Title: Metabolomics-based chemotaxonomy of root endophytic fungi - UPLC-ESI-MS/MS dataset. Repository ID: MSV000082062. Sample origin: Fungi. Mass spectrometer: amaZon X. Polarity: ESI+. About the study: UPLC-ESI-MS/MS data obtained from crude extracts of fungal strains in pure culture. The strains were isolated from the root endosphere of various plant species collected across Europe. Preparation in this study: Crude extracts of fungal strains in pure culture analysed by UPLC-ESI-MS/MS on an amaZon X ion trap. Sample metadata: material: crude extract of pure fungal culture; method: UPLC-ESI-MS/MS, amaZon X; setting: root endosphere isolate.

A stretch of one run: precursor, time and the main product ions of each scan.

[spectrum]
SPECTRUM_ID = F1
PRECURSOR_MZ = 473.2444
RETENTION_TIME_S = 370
         m/e       height
-------------------------
     192.897         51.6
     251.147         72.1
     293.714         35.7
     341.084         56.4
     342.939         69.9
     360.891         59.1
     387.991        100.0
     444.887         94.6
     447.005         57.6
     454.871         45.9

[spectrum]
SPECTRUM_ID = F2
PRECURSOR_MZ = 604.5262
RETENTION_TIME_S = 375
         m/e       height
-------------------------
     371.939         33.0
     499.036         93.0
     500.038         29.1
     527.023         33.1
     544.104         62.8
     558.108         25.9
     568.146         32.1
     574.098         28.4
     586.081        100.0
     587.084         30.7

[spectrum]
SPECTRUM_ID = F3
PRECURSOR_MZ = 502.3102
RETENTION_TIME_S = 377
         m/e       height
-------------------------
     221.990         13.3
     235.147         27.6
     238.911         17.1
     294.879         49.4
     341.293         13.7
     431.991         27.3
     447.929         20.1
     468.866         13.8
     472.928        100.0
     474.031         19.3

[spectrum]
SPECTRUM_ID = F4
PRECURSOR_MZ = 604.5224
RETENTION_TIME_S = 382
         m/e       height
-------------------------
     353.896         34.2
     483.084         23.7
     498.998         29.8
     514.928         22.8
     527.034         25.0
     569.041         22.6
     576.061         22.8
     585.100         62.5
     586.037        100.0
     587.150         75.1

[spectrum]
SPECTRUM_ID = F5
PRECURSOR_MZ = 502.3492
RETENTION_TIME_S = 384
         m/e       height
-------------------------
     230.772         69.0
     238.897         40.5
     258.775         45.1
     296.977         57.2
     336.116         36.1
     416.912        100.0
     472.910         45.3
     473.868         41.7
     474.946         58.3
     485.986         58.8

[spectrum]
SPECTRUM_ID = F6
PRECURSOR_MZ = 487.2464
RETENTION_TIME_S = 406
         m/e       height
-------------------------
     270.884         33.1
     328.945         58.4
     356.856        100.0
     374.891         35.4
     400.875         50.1
     426.869         30.8
     442.915         32.8
     458.881         83.7
     459.924         31.6
     468.987         36.7

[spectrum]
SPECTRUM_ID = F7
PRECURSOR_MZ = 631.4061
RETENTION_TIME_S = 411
         m/e       height
-------------------------
     294.998         21.1
     398.180         22.1
     503.844         16.6
     533.056         17.4
     558.980        100.0
     559.933         20.6
     560.996         18.0
     590.995         18.3
     612.233         18.4
     615.201         22.4

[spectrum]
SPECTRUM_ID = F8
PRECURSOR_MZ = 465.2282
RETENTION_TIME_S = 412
         m/e       height
-------------------------
     248.887        100.0
     266.835         19.7
     290.310         43.9
     291.803         31.8
     360.897         67.7
     391.895         48.4
     418.022         20.8
     437.115         54.9
     444.866         21.9
     446.999         84.1

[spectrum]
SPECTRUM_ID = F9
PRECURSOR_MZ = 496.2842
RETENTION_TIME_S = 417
         m/e       height
-------------------------
     242.090        100.0
     243.079         13.7
     254.986         15.9
     300.035         54.4
     301.046         10.9

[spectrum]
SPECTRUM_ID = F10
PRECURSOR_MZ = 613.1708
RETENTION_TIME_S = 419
         m/e       height
-------------------------
     419.898         28.3
     529.839         25.4
     541.065         55.0
     542.131         26.9
     553.204         25.2
     576.096         26.0
     580.205         39.2
     582.108        100.0
     594.260         28.5
     595.151         32.1

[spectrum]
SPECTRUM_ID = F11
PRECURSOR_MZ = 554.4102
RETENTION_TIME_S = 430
         m/e       height
-------------------------
     255.004         12.4
     255.925          5.0
     300.023        100.0
     301.074         16.9
     436.959          4.5
     470.955          8.3
     505.213          6.5

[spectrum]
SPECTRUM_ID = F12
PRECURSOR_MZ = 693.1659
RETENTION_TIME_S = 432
         m/e       height
-------------------------
     664.194        100.0
     665.185         32.6
     666.164         10.3

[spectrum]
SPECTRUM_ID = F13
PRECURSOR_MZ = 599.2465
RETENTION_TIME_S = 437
         m/e       height
-------------------------
     342.941         27.1
     390.952         60.4
     473.015         42.6
     514.937         26.1
     517.040         36.5
     555.126         31.4
     562.121         28.3
     570.137         25.3
     580.195        100.0
     582.037         45.4

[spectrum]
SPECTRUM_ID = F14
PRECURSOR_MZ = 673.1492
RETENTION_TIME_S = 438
         m/e       height
-------------------------
     248.889         25.0
     266.936         22.8
     352.889         19.0
     573.121          9.7
     591.091        100.0
     592.129         27.8
     635.303          6.8
     654.275         11.0
     655.082         38.7
     656.076         15.7

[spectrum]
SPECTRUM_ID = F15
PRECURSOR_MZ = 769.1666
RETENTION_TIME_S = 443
         m/e       height
-------------------------
     232.981         17.2
     384.950        100.0
     385.926         16.6

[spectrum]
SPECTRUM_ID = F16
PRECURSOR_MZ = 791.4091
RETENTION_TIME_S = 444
         m/e       height
-------------------------
     378.902         10.7
     406.921        100.0
     407.934         11.8

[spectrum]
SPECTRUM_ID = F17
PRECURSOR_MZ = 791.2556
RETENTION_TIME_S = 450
         m/e       height
-------------------------
     394.928         23.6
     406.859         49.4
     419.011         41.6
     538.078         34.6
     542.054         24.4
     718.234         35.3
     748.126         24.8
     760.238         29.1
     765.147         29.5
     773.233        100.0

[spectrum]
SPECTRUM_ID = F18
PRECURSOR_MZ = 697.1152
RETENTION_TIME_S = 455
         m/e       height
-------------------------
     340.931        100.0
     358.937         25.1
     582.073         14.4
     595.015         28.6
     616.025         29.3
     653.246         16.5
     677.155         19.0
     677.333         24.1
     678.197         84.1
     678.989         28.3

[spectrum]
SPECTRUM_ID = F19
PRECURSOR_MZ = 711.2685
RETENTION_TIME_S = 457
         m/e       height
-------------------------
     338.033         44.6
     338.897         55.6
     436.898         50.6
     617.917         52.0
     627.175         93.7
     666.266         39.0
     692.220        100.0
     693.054         43.0
     693.330         40.5
     694.185         63.5

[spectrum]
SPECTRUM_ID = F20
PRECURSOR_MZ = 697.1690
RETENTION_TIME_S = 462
         m/e       height
-------------------------
     340.988         57.9
     583.084         68.1
     597.145         63.7
     598.312         56.2
     635.272         65.9
     644.147         58.3
     677.376         82.6
     679.178        100.0
     680.154         60.6
     681.155         62.8

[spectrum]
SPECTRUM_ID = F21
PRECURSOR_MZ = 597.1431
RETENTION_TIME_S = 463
         m/e       height
-------------------------
     350.178         24.0
     401.084         27.1
     486.027         28.0
     496.022         38.5
     524.957         96.4
     541.072         40.5
     551.015         36.1
     569.067         97.0
     578.037         25.0
     579.056        100.0

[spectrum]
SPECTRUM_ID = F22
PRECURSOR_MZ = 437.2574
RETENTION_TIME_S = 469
         m/e       height
-------------------------
     168.898         13.2
     243.991         14.9
     302.968        100.0
     303.897          7.6
     374.989          5.1
     406.928         13.6
     407.835          6.7
     417.020          4.2
     417.928          4.0

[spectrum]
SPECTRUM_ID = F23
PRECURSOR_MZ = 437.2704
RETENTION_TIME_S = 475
         m/e       height
-------------------------
     158.896         14.3
     173.991         45.6
     222.990         48.4
     232.958         17.0
     302.895         93.5
     303.928         45.4
     311.084         22.4
     352.897         48.2
     376.992         26.0
     406.897        100.0

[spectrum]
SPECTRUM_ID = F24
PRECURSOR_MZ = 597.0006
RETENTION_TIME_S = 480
         m/e       height
-------------------------
     514.053         10.5
     524.921         27.2
     539.061         21.0
     541.082         18.3
     542.331         11.1
     567.039        100.0
     568.051         50.1
     569.159         13.6
     579.120         34.3
     580.170         11.9

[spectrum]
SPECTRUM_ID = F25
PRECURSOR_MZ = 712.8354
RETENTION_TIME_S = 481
         m/e       height
-------------------------
     340.938        100.0
     341.974         31.0
     437.002         21.6
     623.168         32.1
     624.126         28.3
     641.215         57.8
     693.075         27.6
     694.043         22.3
     695.212         96.1
     696.332         53.2

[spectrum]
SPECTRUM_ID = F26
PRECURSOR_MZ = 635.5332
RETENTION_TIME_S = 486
         m/e       height
-------------------------
     291.966          8.5
     369.063         22.7
     529.288         10.5
     537.251         16.8
     562.080         12.1
     588.011          9.4
     599.170         18.4
     600.329         10.4
     617.285        100.0
     618.218         25.3

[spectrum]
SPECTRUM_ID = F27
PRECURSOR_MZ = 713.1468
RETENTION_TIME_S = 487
         m/e       height
-------------------------
     341.866         24.4
     556.117         38.3
     615.820         28.8
     668.187         25.2
     678.317         34.1
     686.228         28.8
     693.126         27.6
     695.222        100.0
     696.208         86.1
     711.493         21.4

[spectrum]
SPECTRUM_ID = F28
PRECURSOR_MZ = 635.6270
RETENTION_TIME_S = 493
         m/e       height
-------------------------
     368.984         59.0
     476.092         14.7
     551.130         15.1
     555.318         18.5
     573.376         33.4
     599.305         22.4
     600.167         20.6
     616.139         28.6
     617.301        100.0
     618.315         66.5

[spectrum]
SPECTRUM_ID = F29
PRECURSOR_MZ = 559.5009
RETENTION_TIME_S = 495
         m/e       height
-------------------------
     341.045         13.5
     341.868         37.0
     412.053         12.9
     516.367         13.4
     523.170         60.5
     539.939         17.0
     540.147         18.6
     541.160        100.0
     541.380         16.5
     542.328         43.7

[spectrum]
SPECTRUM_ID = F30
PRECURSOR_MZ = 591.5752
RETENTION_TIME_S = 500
         m/e       height
-------------------------
     307.005         13.7
     324.983         27.9
     441.114         15.8
     467.174         12.9
     493.223          8.3
     529.264         24.3
     555.250         22.9
     556.219          9.0
     573.241        100.0
     574.228         31.6

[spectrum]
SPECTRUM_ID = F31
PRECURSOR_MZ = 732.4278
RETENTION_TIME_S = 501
         m/e       height
-------------------------
     353.895         53.2
     464.052         99.3
     465.048         28.5
     482.036         51.8
     483.101         21.8
     596.086         25.3
     660.147         39.6
     697.201         22.8
     714.252        100.0
     715.253         75.6

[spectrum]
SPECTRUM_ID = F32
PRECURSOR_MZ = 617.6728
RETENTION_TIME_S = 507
         m/e       height
-------------------------
     351.018         19.9
     443.109         19.5
     493.207         18.6
     511.226         75.3
     512.219         28.8
     537.278         72.0
     538.301         27.4
     581.268         17.0
     599.287        100.0
     600.278         38.4

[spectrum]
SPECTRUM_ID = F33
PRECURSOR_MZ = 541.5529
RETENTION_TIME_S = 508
         m/e       height
-------------------------
     249.093          8.8
     315.115          6.9
     367.134         12.7
     385.137         17.7
     386.097          5.5
     487.215          9.1
     505.193         38.3
     506.210         11.6
     523.214        100.0
     524.215         32.7

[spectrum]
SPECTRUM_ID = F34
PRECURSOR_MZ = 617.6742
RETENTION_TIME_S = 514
         m/e       height
-------------------------
     351.024         15.8
     443.142         19.3
     493.235         18.4
     511.265         66.0
     512.257         34.1
     519.204         14.5
     537.267         51.9
     538.291         19.0
     599.289        100.0
     600.256         23.9

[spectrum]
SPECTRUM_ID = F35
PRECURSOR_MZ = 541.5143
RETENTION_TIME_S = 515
         m/e       height
-------------------------
     249.048         13.6
     315.019          9.0
     349.090          8.6
     367.064         15.7
     368.086          7.6
     385.108         12.5
     505.177         18.9
     506.166         18.7
     523.214        100.0
     524.201         20.1

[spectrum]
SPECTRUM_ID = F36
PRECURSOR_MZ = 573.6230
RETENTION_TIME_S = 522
         m/e       height
-------------------------
     221.961          4.8
     222.904          5.2
     306.941         57.8
     307.959          7.3
     485.194         13.6
     493.228         11.9
     511.228        100.0
     512.200         16.3
     513.205          4.8
     555.276         13.3

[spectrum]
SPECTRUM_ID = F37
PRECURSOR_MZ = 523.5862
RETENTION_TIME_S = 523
         m/e       height
-------------------------
     190.991         17.9
     249.069         14.9
     370.959         16.3
     461.208         23.9
     487.008         18.4
     504.053         17.1
     505.000         33.5
     505.234        100.0
     506.371         22.4
     507.124         19.5

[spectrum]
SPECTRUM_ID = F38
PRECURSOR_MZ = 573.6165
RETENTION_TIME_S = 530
         m/e       height
-------------------------
     449.244          6.2
     467.163        100.0
     468.137         31.7
     493.198         37.7
     494.205         17.4
     511.260         11.6
     555.154         25.4
     555.329          5.4
     556.177          8.8

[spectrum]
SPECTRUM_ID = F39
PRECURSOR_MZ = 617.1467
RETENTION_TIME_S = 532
         m/e       height
-------------------------
     350.893         27.9
     476.995         30.2
     483.133         46.3
     511.184         57.7
     512.305         52.4
     537.262         61.8
     597.239         96.3
     598.219         46.2
     599.275        100.0
     600.227         28.2

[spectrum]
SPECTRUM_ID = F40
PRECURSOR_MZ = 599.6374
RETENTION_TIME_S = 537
         m/e       height
-------------------------
     245.023          5.3
     443.098         23.4
     444.095          6.9
     511.243        100.0
     512.219         39.0
     513.232          6.6
     537.239         39.2
     538.250         10.7

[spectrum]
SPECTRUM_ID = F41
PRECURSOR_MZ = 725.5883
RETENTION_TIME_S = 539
         m/e       height
-------------------------
     474.920         55.7
     626.136         45.0
     643.275         28.9
     645.222         30.5
     652.156         76.6
     653.152        100.0
     654.016         46.8
     696.194         44.0
     706.219         57.2
     708.289         75.1

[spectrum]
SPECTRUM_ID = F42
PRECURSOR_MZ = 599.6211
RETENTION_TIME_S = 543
         m/e       height
-------------------------
     332.952         10.4
     443.090         14.2
     444.035          4.9
     493.246          5.2
     511.261        100.0
     512.228         26.5
     513.146          4.6
     537.272         33.0
     538.264         18.5

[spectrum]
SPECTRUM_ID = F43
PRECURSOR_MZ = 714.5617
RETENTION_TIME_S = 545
         m/e       height
-------------------------
     353.884         22.4
     464.033         18.7
     543.034         60.1
     544.014         25.9
     560.065         17.9
     597.078         37.8
     671.149         17.0
     679.191         25.9
     696.203        100.0
     697.252         64.3

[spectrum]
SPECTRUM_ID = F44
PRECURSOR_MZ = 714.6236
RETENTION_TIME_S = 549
         m/e       height
-------------------------
     463.965         81.4
     543.029        100.0
     561.145         48.0
     597.076         42.6
     630.178         41.6
     633.169         77.7
     679.240         43.3
     695.247         71.4
     696.254         65.6
     697.221         97.5

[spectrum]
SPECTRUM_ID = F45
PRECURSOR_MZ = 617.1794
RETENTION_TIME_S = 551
         m/e       height
-------------------------
     351.034         12.3
     493.291         10.2
     511.287         12.7
     545.028         11.9
     581.244         20.2
     582.301         13.3
     589.048         10.2
     598.188         23.8
     599.275        100.0
     600.242         50.4

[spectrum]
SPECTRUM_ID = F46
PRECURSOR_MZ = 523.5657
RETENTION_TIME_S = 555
         m/e       height
-------------------------
     207.991         20.6
     272.897         16.3
     367.027         49.3
     410.930         15.0
     436.239         17.0
     437.116         15.7
     487.081         14.5
     505.233        100.0
     506.239         62.7
     507.294         18.7

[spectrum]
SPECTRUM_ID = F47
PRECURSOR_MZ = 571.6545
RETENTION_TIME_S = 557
         m/e       height
-------------------------
     306.981         23.7
     356.929         16.6
     441.866         24.3
     447.834         18.8
     467.196         23.6
     471.097         39.6
     513.182        100.0
     552.145         19.7
     553.061         22.6
     555.164         56.7

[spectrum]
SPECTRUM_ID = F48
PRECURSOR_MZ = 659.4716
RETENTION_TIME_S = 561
         m/e       height
-------------------------
     476.996         31.8
     553.249        100.0
     577.278         18.4
     578.101         19.4
     579.343         71.3
     580.109         21.9
     581.291         59.2
     599.219         20.6
     641.337         87.7
     642.286         25.4

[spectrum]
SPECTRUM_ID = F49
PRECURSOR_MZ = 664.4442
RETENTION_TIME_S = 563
         m/e       height
-------------------------
     551.133         51.8
     581.198         49.3
     582.996         32.0
     603.251         26.0
     607.366        100.0
     638.366         25.6
     646.332         37.9
     646.828         27.3
     647.216         62.0
     648.363         38.9

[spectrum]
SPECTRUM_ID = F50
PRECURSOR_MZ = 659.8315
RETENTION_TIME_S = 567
         m/e       height
-------------------------
     243.984         20.7
     351.043         27.8
     439.059         33.9
     558.746         26.4
     561.201         22.0
     577.142         36.5
     579.139         69.7
     579.506         29.2
     640.261         39.9
     641.219        100.0

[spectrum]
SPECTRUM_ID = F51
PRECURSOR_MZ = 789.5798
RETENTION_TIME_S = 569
         m/e       height
-------------------------
     475.035         88.4
     574.368         26.0
     706.192         36.7
     707.152         93.8
     708.186        100.0
     730.158         24.5
     733.230         28.3
     770.283         25.1
     771.259         24.1
     772.357         26.7

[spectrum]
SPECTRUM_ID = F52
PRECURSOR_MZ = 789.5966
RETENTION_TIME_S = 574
         m/e       height
-------------------------
     322.959         36.8
     705.676         35.7
     706.215         84.0
     707.275        100.0
     728.161         65.1
     754.054         36.6
     757.229         55.8
     771.364         54.2
     772.206         38.5
     772.696         38.0

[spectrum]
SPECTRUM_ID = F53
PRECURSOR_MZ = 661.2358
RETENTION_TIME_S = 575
         m/e       height
-------------------------
     293.991         19.1
     433.015         19.8
     579.016        100.0
     580.168         54.8
     588.106         26.1
     607.089         21.1
     642.420         31.2
     643.207         46.0
     644.404         23.7
     645.326         19.4

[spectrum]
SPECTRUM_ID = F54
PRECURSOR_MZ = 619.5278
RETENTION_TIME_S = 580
         m/e       height
-------------------------
     232.994          4.7
     268.891          6.1
     338.919          9.3
     369.076          8.4
     513.255          5.9
     539.119          4.8
     565.341          4.9
     583.292         15.8
     601.305        100.0
     602.324         27.4

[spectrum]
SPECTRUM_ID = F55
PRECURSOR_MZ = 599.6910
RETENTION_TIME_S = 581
         m/e       height
-------------------------
     349.969          5.3
     350.953          7.2
     475.130         13.7
     493.175          6.3
     501.197          6.5
     519.155          8.6
     563.190          8.1
     581.275        100.0
     582.270         33.9
     583.250         10.7

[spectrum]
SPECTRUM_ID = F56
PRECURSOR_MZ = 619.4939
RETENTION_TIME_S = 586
         m/e       height
-------------------------
     338.967         25.1
     339.868          8.0
     366.961         11.0
     368.943          7.7
     540.379          9.8
     583.234         32.3
     584.342         11.8
     601.333        100.0
     602.316         33.5
     603.226          9.5

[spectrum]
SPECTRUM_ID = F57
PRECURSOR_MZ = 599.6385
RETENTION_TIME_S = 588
         m/e       height
-------------------------
     470.147         14.4
     493.132         21.4
     519.321         21.5
     537.278         20.3
     565.140         16.0
     570.919         14.7
     581.205        100.0
     581.447         16.2
     582.140         37.7
     583.229         72.5

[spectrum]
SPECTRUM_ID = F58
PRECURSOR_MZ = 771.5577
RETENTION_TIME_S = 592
         m/e       height
-------------------------
     418.973         22.8
     507.117         58.2
     508.071         18.1
     523.134         17.0
     524.128         25.6
     551.079         14.0
     645.201         24.0
     685.272        100.0
     686.276         47.2
     699.268         17.6

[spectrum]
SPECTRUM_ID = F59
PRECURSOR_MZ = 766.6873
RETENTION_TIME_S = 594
         m/e       height
-------------------------
     275.141         12.4
     291.095         14.6
     655.149         16.3
     683.238         81.1
     684.221         44.6
     706.106         11.4
     747.223         11.1
     748.308         12.4
     749.412        100.0
     750.370         26.2

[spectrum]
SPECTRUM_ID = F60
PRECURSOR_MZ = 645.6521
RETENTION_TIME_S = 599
         m/e       height
-------------------------
     394.952          9.0
     459.027         36.5
     460.111          9.1
     583.320          4.8
     591.402          7.9
     609.338         27.1
     610.296         10.1
     627.342        100.0
     628.273         37.1
     629.343          9.0
